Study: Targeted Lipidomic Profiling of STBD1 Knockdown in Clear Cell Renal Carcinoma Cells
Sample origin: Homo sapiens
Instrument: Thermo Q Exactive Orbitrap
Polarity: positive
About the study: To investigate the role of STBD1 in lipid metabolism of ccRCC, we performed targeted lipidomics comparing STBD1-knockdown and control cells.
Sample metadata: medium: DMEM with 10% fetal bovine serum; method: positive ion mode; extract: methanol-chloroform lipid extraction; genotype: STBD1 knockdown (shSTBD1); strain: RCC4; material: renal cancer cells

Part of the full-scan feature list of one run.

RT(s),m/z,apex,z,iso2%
1231,650.8511,3.8e4,-,-
1231,786.8265,3.6e4,-,-
1231,447.9045,3.5e4,-,-
1231,582.8632,3.4e4,-,-
1231,750.4124,3.3e4,-,-
1231,399.3083,3.2e4,-,-
1231,379.9165,2.8e4,-,-
1231,516.4259,2.5e4,-,-
1231,305.1572,2.5e4,-,-
1231,651.8665,2.4e4,-,-
1231,269.1746,2.2e4,-,-
1233,362.9264,5.8e5,1,-
1233,498.9016,3.4e5,1,-
1233,896.7979,1.0e5,-,-
1233,760.8224,9.3e4,-,-
1233,828.8113,8.4e4,-,-
1233,424.8971,7.6e4,-,-
1233,1032.7739,5.6e4,-,-
1233,560.8725,4.8e4,-,-
1233,492.8850,4.8e4,-,-
1233,217.1045,4.5e4,-,-
1233,832.8212,4.3e4,-,-
1233,718.8383,3.7e4,-,-
1233,1168.7518,3.4e4,-,-
1233,514.8757,2.9e4,-,-
1233,490.8699,2.9e4,-,-
1233,540.8903,2.5e4,-,-
1233,922.8020,2.5e4,-,-
1233,515.8923,2.3e4,-,-
1233,855.8285,2.2e4,-,-
1234,566.8892,3.6e5,1,-
1234,702.8641,3.5e5,1,-
1234,634.8766,3.0e5,1,-
1234,770.8515,2.8e5,1,-
1234,838.8393,2.8e5,1,-
1234,906.8274,2.0e5,-,-
1234,974.8154,1.4e5,1,-
1234,1042.8022,1.3e5,-,-
1234,1110.7897,1.0e5,-,-
1234,437.1940,9.4e4,-,-
